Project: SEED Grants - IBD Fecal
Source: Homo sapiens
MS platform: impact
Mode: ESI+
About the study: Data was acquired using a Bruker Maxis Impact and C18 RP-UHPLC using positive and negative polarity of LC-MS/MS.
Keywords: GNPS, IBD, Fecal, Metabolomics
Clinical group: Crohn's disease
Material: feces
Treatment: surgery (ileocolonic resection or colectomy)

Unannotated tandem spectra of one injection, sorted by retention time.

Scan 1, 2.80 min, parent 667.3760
abundant (above 30% of base peak): [230.1144, 226.1203, 183.1505, 339.2035, 438.2729, 211.1450, 410.2777, 310.2149]
less abundant (5-30%): [311.2106, 439.2729, 329.1848, 227.1194, 340.2082, 367.2368, 622.0339, 212.1451, 228.1767, 539.3203, 184.1562, 231.1184, 280.1658, 213.0882]

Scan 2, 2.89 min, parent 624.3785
abundant (above 30% of base peak): [622.0289]
less abundant (5-30%): [540.0062]
low abundance (below 5%): [397.2093, 477.9899, 558.0172, 300.1572, 475.9940, 455.9877, 393.9709, 413.9771, 541.0086, 415.9742, 331.9540, 398.2122, 203.1045]

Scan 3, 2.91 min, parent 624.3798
abundant (above 30% of base peak): [622.0294]
less abundant (5-30%): [540.0066]
low abundance (below 5%): [477.9899, 558.0168, 397.2097, 475.9942, 300.1569, 455.9881, 393.9717, 415.9734, 413.9768, 541.0094, 331.9541]

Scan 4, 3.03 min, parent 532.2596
abundant (above 30% of base peak): [201.1247]
less abundant (5-30%): [229.1188, 240.1339, 156.1057, 304.1535, 189.1228, 132.1024, 202.1276, 141.1038, 286.1428, 173.0555, 143.1149, 344.1409, 86.0991]

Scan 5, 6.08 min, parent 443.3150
abundant (above 30% of base peak): [443.3165]
low abundance (below 5%): [85.0303]

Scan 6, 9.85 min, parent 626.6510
abundant (above 30% of base peak): [623.0317, 624.0327]
less abundant (5-30%): [541.0088, 625.0378, 559.0176, 541.9991]
low abundance (below 5%): [190.9041, 622.0331, 456.9963, 394.9702, 540.0046, 558.0120, 333.9537, 415.9619, 352.9393, 393.9758, 476.9863]

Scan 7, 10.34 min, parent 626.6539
abundant (above 30% of base peak): [623.0315, 624.0337]
less abundant (5-30%): [541.0092, 478.9954, 190.9020, 625.0315, 622.0266, 477.9948, 542.0065]
low abundance (below 5%): [393.9707, 559.0162, 456.9839, 413.9780, 475.9949, 287.9501, 477.0000, 331.9494, 415.9720, 394.9737, 455.9898, 540.0263, 275.9300]

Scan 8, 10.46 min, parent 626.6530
abundant (above 30% of base peak): [623.0308, 624.0345]
less abundant (5-30%): [541.0103, 625.0378, 190.9035, 559.0211, 540.0067, 622.0251]
low abundance (below 5%): [394.9796, 478.9831, 542.0170, 456.9933, 393.9719, 331.9536, 476.9991, 479.9770, 476.0090, 477.9849, 414.9797]

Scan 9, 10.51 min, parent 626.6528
abundant (above 30% of base peak): [623.0317, 624.0334]
less abundant (5-30%): [541.0081, 190.9025, 542.0115, 478.0011, 625.0389, 622.0318, 456.9909]
low abundance (below 5%): [540.0168, 476.9998, 560.0157, 478.9873, 559.0200, 413.9842, 331.9467, 394.9646, 393.9624, 414.9921, 245.9378, 289.9435, 352.9583]

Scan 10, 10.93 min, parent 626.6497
abundant (above 30% of base peak): [623.0319, 624.0367]
less abundant (5-30%): [541.0125, 190.9014, 625.0391, 542.0074, 559.0175, 622.0341]
low abundance (below 5%): [476.9948, 414.9796, 478.9984, 331.9558, 415.9702, 475.9985, 560.0217]

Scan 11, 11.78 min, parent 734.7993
abundant (above 30% of base peak): [226.9528]
less abundant (5-30%): [158.9655, 362.9283, 294.9427, 90.9778, 227.9538, 292.9626]
low abundance (below 5%): [156.9894, 430.9121]
